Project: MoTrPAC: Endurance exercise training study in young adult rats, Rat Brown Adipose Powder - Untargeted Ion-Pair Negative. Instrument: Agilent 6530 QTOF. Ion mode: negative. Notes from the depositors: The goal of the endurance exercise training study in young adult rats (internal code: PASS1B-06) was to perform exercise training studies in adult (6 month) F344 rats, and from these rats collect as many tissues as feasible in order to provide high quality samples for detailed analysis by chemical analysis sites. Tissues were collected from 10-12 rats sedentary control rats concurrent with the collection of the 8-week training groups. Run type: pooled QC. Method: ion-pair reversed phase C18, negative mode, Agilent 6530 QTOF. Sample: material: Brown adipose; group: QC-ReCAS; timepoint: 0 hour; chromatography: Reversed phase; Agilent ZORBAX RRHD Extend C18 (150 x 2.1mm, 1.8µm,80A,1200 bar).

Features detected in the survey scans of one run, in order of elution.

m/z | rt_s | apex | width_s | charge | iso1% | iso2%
468.988 | 451 | 5.0e3 | 5 | - | - | -
271.012 | 451 | 4.6e3 | 5 | - | - | -
115.997 | 451 | 4.6e3 | 6 | - | - | -
507.003 | 451 | 4.2e3 | 8 | - | - | -
548.992 | 451 | 4.2e3 | 5 | - | - | -
384.986 | 451 | 4.1e3 | 8 | - | - | -
157.012 | 451 | 3.8e3 | 4 | - | - | -
606.981 | 451 | 3.0e3 | 4 | - | - | -
600.961 | 451 | 3.0e3 | 20 | - | - | -
486.966 | 451 | 2.9e3 | 6 | - | - | -
439.979 | 451 | 2.9e3 | 11 | - | - | -
206.981 | 451 | 2.7e3 | 4 | - | - | -
267.010 | 451 | 2.5e3 | 5 | - | - | -
510.975 | 451 | 2.5e3 | 4 | - | - | -
568.965 | 451 | 2.5e3 | 10 | - | - | -
638.971 | 451 | 2.2e3 | 37 | - | - | -
404.956 | 451 | 2.1e3 | 4 | - | - | -
349.048 | 451 | 1.9e3 | 24 | - | - | -
195.025 | 451 | 1.9e3 | 7 | - | - | -
260.993 | 451 | 1.9e3 | 4 | - | - | -
113.022 | 452 | 6.5e3 | 6 | - | - | -
476.104 | 452 | 5.3e3 | 5 | - | - | -
185.008 | 452 | 4.2e3 | 8 | - | - | -
85.028 | 452 | 4.2e3 | 4 | - | - | -
103.041 | 452 | 3.3e3 | 7 | - | - | -
1024.008 | 452 | 3.2e3 | 6 | - | - | -
360.972 | 452 | 3.0e3 | 10 | - | - | -
550.992 | 452 | 2.8e3 | 4 | - | - | -
288.984 | 452 | 2.4e3 | 4 | - | - | -
293.176 | 452 | 2.2e3 | 11 | - | - | -
160.962 | 452 | 2.0e3 | 6 | - | - | -
75.009 | 452 | 2.0e3 | 6 | - | - | -
560.954 | 452 | 1.9e3 | 16 | - | - | -
473.006 | 452 | 1.7e3 | 17 | - | - | -
458.978 | 453 | 2.4e3 | 8 | - | - | -
452.973 | 453 | 2.0e3 | 8 | - | - | -
339.000 | 453 | 2.0e3 | 27 | - | - | -
508.976 | 453 | 2.0e3 | 14 | - | - | -
435.087 | 454 | 3.9e3 | 5 | - | - | -
484.974 | 454 | 2.8e3 | 21 | - | - | -
